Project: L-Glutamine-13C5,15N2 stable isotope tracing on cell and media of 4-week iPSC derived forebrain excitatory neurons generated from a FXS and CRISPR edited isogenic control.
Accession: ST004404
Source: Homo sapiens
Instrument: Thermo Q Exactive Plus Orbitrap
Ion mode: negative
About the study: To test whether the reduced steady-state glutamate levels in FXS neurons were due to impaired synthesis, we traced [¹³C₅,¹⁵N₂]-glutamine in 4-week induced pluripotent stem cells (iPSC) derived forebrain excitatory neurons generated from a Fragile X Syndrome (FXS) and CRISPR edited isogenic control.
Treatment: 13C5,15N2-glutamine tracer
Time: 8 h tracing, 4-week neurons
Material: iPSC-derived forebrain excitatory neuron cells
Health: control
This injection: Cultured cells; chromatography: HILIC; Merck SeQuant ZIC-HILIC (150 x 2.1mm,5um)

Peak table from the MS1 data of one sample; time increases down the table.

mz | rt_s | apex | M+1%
151.070 | 772 | 1.2e5 | -
201.041 | 772 | 1.2e5 | -
248.079 | 772 | 1.2e5 | -
278.116 | 772 | 1.2e5 | -
179.093 | 772 | 1.2e5 | -
270.100 | 772 | 1.2e5 | -
269.080 | 772 | 1.1e5 | -
226.084 | 772 | 1.1e5 | -
136.039 | 772 | 1.1e5 | -
235.084 | 772 | 1.1e5 | -
228.053 | 772 | 1.1e5 | -
240.100 | 772 | 1.0e5 | -
236.094 | 772 | 1.0e5 | -
262.095 | 772 | 1.0e5 | -
274.095 | 772 | 9.9e4 | -
148.070 | 772 | 9.7e4 | -
287.127 | 772 | 9.6e4 | -
215.105 | 772 | 9.4e4 | -
223.083 | 772 | 9.4e4 | -
245.104 | 772 | 9.3e4 | -
243.089 | 772 | 9.3e4 | -
247.084 | 772 | 8.9e4 | -
292.096 | 772 | 8.8e4 | -
163.069 | 772 | 8.7e4 | -
94.003 | 773 | 5.6e5 | -
132.019 | 773 | 3.6e5 | -
153.030 | 773 | 2.3e5 | -
180.957 | 773 | 1.7e5 | -
124.014 | 773 | 1.5e5 | -
168.077 | 773 | 1.5e5 | -
192.089 | 773 | 1.5e5 | -
93.027 | 773 | 1.1e5 | -
72.992 | 773 | 1.1e5 | -
156.041 | 773 | 1.0e5 | -
129.030 | 773 | 1.0e5 | -
143.045 | 774 | 1.4e5 | -
106.048 | 774 | 1.3e5 | -
224.058 | 774 | 9.3e4 | -
213.186 | 777 | 1.2e5 | -
96.959 | 777 | 1.1e5 | -
